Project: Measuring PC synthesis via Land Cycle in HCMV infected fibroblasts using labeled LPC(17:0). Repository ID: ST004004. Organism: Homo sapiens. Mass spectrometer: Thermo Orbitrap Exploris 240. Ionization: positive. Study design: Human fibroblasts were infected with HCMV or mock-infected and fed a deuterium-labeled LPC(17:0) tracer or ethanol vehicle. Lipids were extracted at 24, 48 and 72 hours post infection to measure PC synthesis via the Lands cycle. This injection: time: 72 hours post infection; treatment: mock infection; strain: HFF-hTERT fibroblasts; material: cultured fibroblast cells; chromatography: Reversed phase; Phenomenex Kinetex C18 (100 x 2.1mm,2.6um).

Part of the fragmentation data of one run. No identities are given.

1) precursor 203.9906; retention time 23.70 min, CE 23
M/Z | I(rel)
76.9561 | 204
146.9166 | 187
146.9917 | 186
163.9393 | 246
171.1557 | 264
203.9911 | 999

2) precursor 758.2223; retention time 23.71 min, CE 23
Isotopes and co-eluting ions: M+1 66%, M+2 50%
M/Z | I(rel)
149.0450 | 98
167.0557 | 157
221.0846 | 154
225.0432 | 142
239.0948 | 240
247.9268 | 56
281.0512 | 461
295.1031 | 122
299.0615 | 999
341.0182 | 96
355.0702 | 424
359.0287 | 392
415.0357 | 477
429.0889 | 706
475.0007 | 73
503.1074 | 604
630.9124 | 60
758.2248 | 80

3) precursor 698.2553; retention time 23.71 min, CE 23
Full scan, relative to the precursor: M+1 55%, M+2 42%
M/Z | I(rel)
239.0949 | 765
243.0727 | 479
354.8550 | 444
369.1221 | 999
477.2544 | 463

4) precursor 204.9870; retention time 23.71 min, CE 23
M/Z | I(rel)
78.0103 | 120
88.9780 | 175
114.0729 | 111
142.9614 | 115
204.9868 | 999

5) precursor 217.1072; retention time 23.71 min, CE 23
M/Z | I(rel)
56.9179 | 205
66.0462 | 202
83.9145 | 220
89.9398 | 200
124.0724 | 178
125.9147 | 200
126.9358 | 199
155.0702 | 431
187.1497 | 196
217.1066 | 999

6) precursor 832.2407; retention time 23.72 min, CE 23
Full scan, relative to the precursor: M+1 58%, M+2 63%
M/Z | I(rel)
107.9753 | 84
122.0941 | 86
201.0222 | 83
221.0851 | 177
247.8758 | 109
281.0521 | 127
299.0626 | 285
355.0704 | 999
364.0109 | 90
415.0374 | 201
429.0901 | 125
435.4998 | 97
522.2051 | 91
580.1110 | 98
718.6962 | 92
752.8167 | 92

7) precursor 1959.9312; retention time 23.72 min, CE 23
M/Z | I(rel)
248.2673 | 737
250.6486 | 621
262.2625 | 697
305.4711 | 819
373.7588 | 689
380.8118 | 729
398.7216 | 745
432.3033 | 825
445.5255 | 801
571.1501 | 825
1484.5020 | 798
1582.8635 | 999

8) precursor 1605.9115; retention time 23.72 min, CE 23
M/Z | I(rel)
163.7858 | 870
204.2028 | 713
208.5134 | 829
212.1624 | 804
246.1408 | 718
301.1775 | 873
508.7773 | 772
665.4055 | 923
790.5837 | 999
819.2108 | 847

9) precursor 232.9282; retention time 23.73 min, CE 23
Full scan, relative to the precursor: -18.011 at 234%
M/Z | I(rel)
232.9283 | 240
233.0546 | 999
233.0789 | 240
233.1898 | 241

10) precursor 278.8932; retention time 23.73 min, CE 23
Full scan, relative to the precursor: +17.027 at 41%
M/Z | I(rel)
60.8917 | 914
93.0739 | 953
260.9116 | 999

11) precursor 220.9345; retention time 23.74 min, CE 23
M/Z | I(rel)
90.9766 | 999
185.4538 | 173
198.4563 | 161

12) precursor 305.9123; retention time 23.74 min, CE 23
M/Z | I(rel)
50.0207 | 994
98.1043 | 946
107.9161 | 999
168.0368 | 850

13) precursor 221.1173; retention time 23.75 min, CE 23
M/Z | I(rel)
56.0106 | 78
72.9904 | 79
90.9766 | 595
102.0389 | 73
221.1173 | 999

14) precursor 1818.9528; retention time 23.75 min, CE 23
M/Z | I(rel)
170.8546 | 684
248.7274 | 658
321.2740 | 634
410.0208 | 860
426.0881 | 750
439.5300 | 732
490.0009 | 758
508.5453 | 999
633.4995 | 796
1275.7853 | 786
1761.3894 | 920

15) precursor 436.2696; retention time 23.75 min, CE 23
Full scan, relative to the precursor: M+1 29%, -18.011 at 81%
M/Z | I(rel)
60.0012 | 775
70.0334 | 751
162.0635 | 823
317.8135 | 870
370.6604 | 999

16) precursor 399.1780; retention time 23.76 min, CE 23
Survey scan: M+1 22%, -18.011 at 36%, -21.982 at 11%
M/Z | I(rel)
64.0201 | 29
99.0085 | 26
216.8803 | 24
334.8657 | 24
362.1696 | 26
399.1777 | 999

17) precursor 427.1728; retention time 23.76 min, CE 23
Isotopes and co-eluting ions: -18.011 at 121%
M/Z | I(rel)
76.0747 | 145
119.8364 | 152
184.9476 | 170
186.9726 | 140
222.2584 | 157
243.0385 | 159
311.3889 | 148
398.2565 | 140
427.1726 | 999

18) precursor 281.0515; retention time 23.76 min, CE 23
M/Z | I(rel)
54.8920 | 730
57.9434 | 821
79.0942 | 925
131.0907 | 836
133.0602 | 782
137.9802 | 848
141.0356 | 857
171.9130 | 950
198.8938 | 735
258.1423 | 819
281.0516 | 999

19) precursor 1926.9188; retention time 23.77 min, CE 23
M/Z | I(rel)
194.2530 | 470
202.0888 | 999
228.8370 | 452
238.8556 | 431
264.3301 | 520
293.8177 | 436
311.5904 | 425
324.2572 | 438
329.0755 | 527
351.9693 | 541
630.2176 | 515
815.0506 | 514
844.2086 | 520
911.3742 | 466
1063.4633 | 496
1084.6573 | 514
1394.5930 | 584

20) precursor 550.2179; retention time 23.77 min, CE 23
M/Z | I(rel)
96.0673 | 999
185.1717 | 881
281.1779 | 938
320.3057 | 919
329.1401 | 973
337.1926 | 962

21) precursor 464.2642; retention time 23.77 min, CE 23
M/Z | I(rel)
52.6852 | 913
54.2994 | 818
54.6156 | 842
55.3412 | 907
57.3950 | 835
63.4053 | 836
64.6489 | 923
114.4107 | 896
115.0381 | 973
131.4700 | 999
145.6893 | 929
215.5151 | 918

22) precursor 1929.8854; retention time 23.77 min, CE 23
M/Z | I(rel)
217.6960 | 708
225.0294 | 710
227.6938 | 755
229.7025 | 779
299.4330 | 680
317.4102 | 660
348.7643 | 759
382.4310 | 715
419.4831 | 782
588.5833 | 853
689.7314 | 839
746.4956 | 733
772.8890 | 803
1737.6735 | 999
1872.6912 | 815

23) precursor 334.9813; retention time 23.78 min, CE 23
M/Z | I(rel)
167.2081 | 464
205.0236 | 999
222.8232 | 450
302.0756 | 468

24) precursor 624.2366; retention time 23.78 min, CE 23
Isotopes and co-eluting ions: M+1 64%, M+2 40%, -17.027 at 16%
M/Z | I(rel)
78.9785 | 950
90.9764 | 993
163.0443 | 869
295.1027 | 999
334.9917 | 828
474.3925 | 932

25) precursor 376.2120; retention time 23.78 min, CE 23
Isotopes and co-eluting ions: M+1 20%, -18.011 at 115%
M/Z | I(rel)
62.9599 | 925
75.9453 | 759
201.0701 | 859
326.9408 | 999
352.7991 | 819

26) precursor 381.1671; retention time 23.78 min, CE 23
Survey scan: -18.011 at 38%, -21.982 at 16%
M/Z | I(rel)
52.0719 | 64
69.0216 | 61
84.1206 | 62
197.0457 | 56
198.8013 | 59
199.2530 | 60
202.0889 | 125
215.9137 | 62
259.1591 | 60
381.1667 | 999

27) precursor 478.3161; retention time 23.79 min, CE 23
M/Z | I(rel)
75.0683 | 999
79.9893 | 936
96.9367 | 847
220.9240 | 840

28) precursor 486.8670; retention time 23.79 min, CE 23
M/Z | I(rel)
94.0701 | 851
152.0694 | 959
197.9335 | 850
224.0364 | 807
324.2299 | 858
350.8925 | 790
355.3949 | 832
372.8577 | 999

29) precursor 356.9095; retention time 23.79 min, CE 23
M/Z | I(rel)
72.0936 | 867
334.9185 | 999
348.7680 | 886

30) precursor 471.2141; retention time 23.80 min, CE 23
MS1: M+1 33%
M/Z | I(rel)
59.0506 | 289
198.1853 | 298
379.2146 | 290
456.8923 | 310
471.2147 | 999

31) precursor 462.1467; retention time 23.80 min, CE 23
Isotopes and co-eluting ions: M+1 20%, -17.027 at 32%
M/Z | I(rel)
51.3515 | 819
61.7991 | 919
63.8174 | 896
93.7122 | 835
104.5239 | 999
118.3454 | 968
129.9591 | 912
318.7823 | 865

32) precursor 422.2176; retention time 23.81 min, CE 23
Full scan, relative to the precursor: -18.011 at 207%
M/Z | I(rel)
65.9140 | 999
189.1715 | 849
194.8556 | 878
216.1193 | 941
296.1694 | 850
330.7975 | 896

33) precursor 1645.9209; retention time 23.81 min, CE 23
M/Z | I(rel)
150.9388 | 883
165.3852 | 804
167.9440 | 754
183.0674 | 759
214.5084 | 814
218.5042 | 821
260.2614 | 882
382.8639 | 875
433.6877 | 896
693.3244 | 999

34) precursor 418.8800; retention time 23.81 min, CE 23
M/Z | I(rel)
68.2726 | 846
73.6830 | 943
86.8233 | 838
88.2281 | 740
99.7997 | 982
185.7039 | 827
282.9032 | 954
350.8922 | 852
358.9071 | 999

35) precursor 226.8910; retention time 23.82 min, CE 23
M/Z | I(rel)
65.5883 | 727
68.7906 | 603
90.9767 | 999

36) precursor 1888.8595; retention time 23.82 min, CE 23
M/Z | I(rel)
211.3167 | 931
278.5141 | 722
480.5538 | 999
585.2239 | 869
694.8367 | 912
1013.8729 | 930
1319.6969 | 827

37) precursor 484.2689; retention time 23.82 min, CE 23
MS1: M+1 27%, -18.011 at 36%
M/Z | I(rel)
78.9166 | 554
93.9957 | 596
114.0450 | 572
148.0155 | 558
157.8544 | 557
202.0656 | 999
324.2153 | 618
324.6613 | 613
396.3136 | 613
484.2743 | 792

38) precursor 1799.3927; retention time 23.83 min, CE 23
M/Z | I(rel)
221.4889 | 716
361.5844 | 732
434.1802 | 776
437.3105 | 766
438.1449 | 730
1022.9943 | 777
1068.3271 | 999
1089.1132 | 728
1175.5236 | 747
1231.8434 | 814
1273.8694 | 786
1706.5753 | 950

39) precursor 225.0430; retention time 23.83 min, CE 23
M/Z | I(rel)
68.9539 | 236
72.0737 | 261
123.8477 | 262
185.9919 | 260
207.9321 | 256
225.0431 | 999

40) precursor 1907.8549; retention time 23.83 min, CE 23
M/Z | I(rel)
182.4991 | 942
245.1469 | 874
304.6544 | 965
529.8884 | 900
544.6423 | 999
783.3558 | 932
983.3799 | 965
1204.8475 | 999
1424.4795 | 983

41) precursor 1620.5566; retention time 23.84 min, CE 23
M/Z | I(rel)
423.7629 | 738
649.7295 | 706
975.2209 | 735
1273.5381 | 693
1424.3007 | 999

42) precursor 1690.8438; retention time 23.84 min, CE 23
M/Z | I(rel)
152.3856 | 796
154.5119 | 847
165.7117 | 999
169.9452 | 737
457.5407 | 915
508.4164 | 896
835.5420 | 746
845.1078 | 731
932.7378 | 901

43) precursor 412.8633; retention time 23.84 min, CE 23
M/Z | I(rel)
147.1875 | 745
177.9960 | 788
282.9055 | 999
300.9131 | 783
303.0059 | 839

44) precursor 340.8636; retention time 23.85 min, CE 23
M/Z | I(rel)
53.9546 | 999
73.8941 | 875
150.8179 | 901
244.0781 | 973
246.2399 | 967
262.2213 | 840

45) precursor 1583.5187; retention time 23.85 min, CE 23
M/Z | I(rel)
200.7041 | 822
491.2726 | 960
572.9877 | 770
577.7756 | 750
665.7075 | 858
1150.9700 | 999

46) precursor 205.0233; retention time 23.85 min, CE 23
M/Z | I(rel)
48.9717 | 103
61.8934 | 116
177.1462 | 111
193.1921 | 119
205.0230 | 999

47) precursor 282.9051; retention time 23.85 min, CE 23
M/Z | I(rel)
50.9498 | 965
136.8742 | 966
145.9933 | 877
222.2753 | 999
251.1951 | 857
252.9219 | 976

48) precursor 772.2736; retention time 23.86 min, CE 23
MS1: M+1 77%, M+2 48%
M/Z | I(rel)
126.1509 | 735
202.0657 | 999
240.7522 | 694
248.7799 | 753
559.9521 | 729

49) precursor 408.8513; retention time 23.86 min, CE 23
M/Z | I(rel)
57.0205 | 956
127.9816 | 846
242.2280 | 862
248.2922 | 999

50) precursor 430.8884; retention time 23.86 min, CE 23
M/Z | I(rel)
75.9529 | 562
78.0356 | 489
90.8765 | 502
118.9810 | 652
121.9774 | 508
228.9340 | 586
233.0552 | 479
360.0292 | 631
361.0271 | 999

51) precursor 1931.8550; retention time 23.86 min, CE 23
M/Z | I(rel)
151.4560 | 643
161.2900 | 673
165.4051 | 738
183.9253 | 653
239.5549 | 681
270.6920 | 662
523.7963 | 999
680.1326 | 827

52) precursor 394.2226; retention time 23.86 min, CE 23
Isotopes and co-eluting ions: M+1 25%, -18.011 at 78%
M/Z | I(rel)
53.7113 | 924
57.9919 | 882
65.3082 | 841
66.6483 | 999
73.5065 | 828
75.4585 | 802
137.2213 | 866
148.2200 | 844
167.7233 | 852
169.5060 | 952

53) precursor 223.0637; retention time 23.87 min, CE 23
M/Z | I(rel)
161.1141 | 239
202.7774 | 218
218.1048 | 225
223.0642 | 999

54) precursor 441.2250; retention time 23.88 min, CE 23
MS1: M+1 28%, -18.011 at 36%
M/Z | I(rel)
69.8919 | 43
162.2016 | 44
241.0401 | 45
286.1556 | 39
339.0255 | 47
431.1652 | 44
441.2245 | 999

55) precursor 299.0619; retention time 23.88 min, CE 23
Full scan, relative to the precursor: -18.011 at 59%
M/Z | I(rel)
51.9087 | 970
61.9660 | 955
82.0096 | 804
129.1216 | 860
277.1093 | 999

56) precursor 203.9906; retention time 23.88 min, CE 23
M/Z | I(rel)
60.0347 | 142
67.9538 | 164
68.8987 | 161
79.0978 | 178
203.9904 | 999

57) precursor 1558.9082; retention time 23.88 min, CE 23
M/Z | I(rel)
174.0409 | 459
202.0888 | 999
220.4521 | 563
226.5515 | 500
268.7002 | 470
327.9069 | 550
410.6730 | 543
549.5849 | 606
829.6234 | 569
882.8450 | 582
1173.0277 | 569
1368.0128 | 517

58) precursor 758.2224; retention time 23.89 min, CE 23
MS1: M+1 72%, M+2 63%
M/Z | I(rel)
103.9628 | 51
107.9668 | 49
149.0451 | 64
167.0558 | 115
202.0887 | 82
221.0849 | 165
225.0430 | 66
239.0954 | 198
281.0512 | 246
299.0619 | 999
341.0179 | 63
355.0703 | 419
359.0297 | 325
415.0370 | 423
429.0889 | 709
503.1069 | 534
708.2927 | 49
758.2238 | 102

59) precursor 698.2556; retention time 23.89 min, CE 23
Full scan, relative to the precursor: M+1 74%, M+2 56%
M/Z | I(rel)
138.0248 | 432
144.0992 | 416
183.0567 | 445
239.0948 | 958
243.1132 | 413
295.1037 | 999
299.0633 | 514
301.8436 | 466
359.9341 | 477
369.1218 | 867
385.2025 | 490
394.9379 | 405
446.1422 | 455
540.3932 | 450
637.9093 | 441

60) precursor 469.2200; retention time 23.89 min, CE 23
M/Z | I(rel)
51.0729 | 212
157.0623 | 200
409.0587 | 219
469.2190 | 999
